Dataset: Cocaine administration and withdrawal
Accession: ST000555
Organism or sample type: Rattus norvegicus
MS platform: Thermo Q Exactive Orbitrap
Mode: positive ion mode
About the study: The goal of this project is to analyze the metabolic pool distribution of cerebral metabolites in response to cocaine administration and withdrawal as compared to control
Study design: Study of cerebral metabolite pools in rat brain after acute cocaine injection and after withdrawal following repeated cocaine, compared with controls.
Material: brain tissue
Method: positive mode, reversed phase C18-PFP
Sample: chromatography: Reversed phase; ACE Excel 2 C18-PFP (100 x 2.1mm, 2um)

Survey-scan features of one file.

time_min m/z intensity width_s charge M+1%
5.27 646.0 5.3e4 4 - -
5.27 684.1 4.1e4 3 - -
5.27 333.4 6.1e4 2 - -
5.27 271.3 6.0e4 3 - -
5.27 255.2 5.8e4 3 - -
5.27 296.2 4.1e4 6 - -
5.28 299.3 5.7e4 3 - -
5.28 273.1 5.5e4 7 - -
5.28 795.6 3.4e4 3 1 47
5.28 191.2 3.2e4 7 - -
5.28 294.5 3.0e4 3 - -
5.29 105.0 7.2e4 13 - -
5.29 538.2 6.8e4 2 1 47
5.29 338.1 4.1e4 3 - -
5.29 543.5 3.7e4 1 - -
5.29 607.5 3.0e4 6 - -
5.30 399.2 4.5e4 3 - -
5.30 274.2 3.5e4 6 - -
5.30 269.2 4.0e4 9 - -
5.31 522.7 7.5e4 3 - -
5.31 345.3 4.6e4 2 - -
5.31 195.2 3.7e4 6 - -
5.31 604.3 3.4e4 7 - -
5.32 167.1 7.3e4 7 - -
5.32 340.1 5.1e4 2 - -
5.32 308.2 3.8e4 5 - -
5.32 605.3 3.8e4 5 - -
5.32 268.3 3.5e4 16 - -
5.32 264.1 3.5e4 5 - -
5.32 621.6 3.3e4 6 - -
5.32 227.2 3.1e4 7 - -
5.32 401.4 4.1e4 7 - -
5.32 306.2 3.5e4 7 - -
5.32 129.2 3.4e4 7 - -
5.32 352.2 3.3e4 5 - -
5.32 665.6 3.1e4 3 - -
5.33 198.1 9.3e4 21 - -
5.33 256.6 4.8e4 6 - -
5.33 119.1 3.6e4 9 - -
5.33 402.3 3.0e4 5 - -
5.33 540.1 3.0e4 3 - -
5.34 608.4 5.7e4 6 1 59
5.34 252.2 5.6e4 3 - -
5.34 718.1 4.5e4 2 - -
5.35 550.8 1.4e5 2 - -
5.35 864.6 3.3e4 3 - -
5.35 160.3 4.6e4 14 - -
5.35 293.2 4.1e4 5 - -
5.35 257.0 4.0e4 8 - -
5.35 315.1 3.8e4 8 - -
5.35 357.3 3.4e4 5 - -
5.35 635.4 3.1e4 3 - -
5.36 295.2 7.5e4 4 - -
5.36 312.2 5.9e4 2 - -
5.36 309.3 4.7e4 2 - -
5.36 287.1 3.8e4 8 - -
5.36 664.4 3.5e4 3 - -
5.36 666.3 3.2e4 7 - -
5.36 599.6 3.0e4 5 - -
5.36 317.2 3.0e4 3 - -
5.37 630.2 1.3e5 3 1 38
5.37 405.3 5.9e4 2 - -
5.37 400.2 5.0e4 2 - -
5.37 610.3 4.9e4 3 - -
5.37 532.3 4.8e4 3 - -
5.37 356.2 4.8e4 3 - -
5.37 576.3 4.4e4 2 - -
5.37 488.4 4.1e4 2 - -
5.37 615.5 3.9e4 2 - -
5.37 577.4 3.9e4 3 - -
5.37 303.5 3.6e4 3 - -
5.37 581.5 3.4e4 3 - -
5.37 489.4 3.1e4 3 - -
5.37 626.6 3.0e4 2 - -
5.38 542.3 1.1e5 2 1 28
5.38 444.3 5.4e4 5 - -
5.38 491.5 3.8e4 6 - -
5.38 616.5 3.1e4 5 - -
5.38 500.3 6.1e4 2 - -
5.38 903.8 5.1e4 19 - -
5.38 471.0 4.6e4 3 - -
5.39 522.2 1.2e5 2 1 54
5.39 535.3 1.1e5 2 1 45
5.39 244.2 1.0e5 2 - -
5.39 245.2 8.6e4 2 - -
5.39 497.2 8.2e4 2 - -
5.39 461.4 6.9e4 1 - -
5.39 289.1 6.9e4 5 - -
5.39 501.3 5.9e4 2 - -
5.39 471.3 5.3e4 4 - -
5.39 464.2 4.7e4 5 - -
5.39 564.2 4.5e4 3 - -
5.39 502.6 3.4e4 3 - -
5.39 517.3 3.3e4 6 - -
5.40 237.2 7.9e4 2 1 25
5.40 255.0 7.5e4 2 - -
5.40 228.3 5.7e4 3 - -
5.40 439.4 5.5e4 3 - -
5.40 537.4 4.4e4 3 - -
5.40 518.5 3.7e4 3 - -
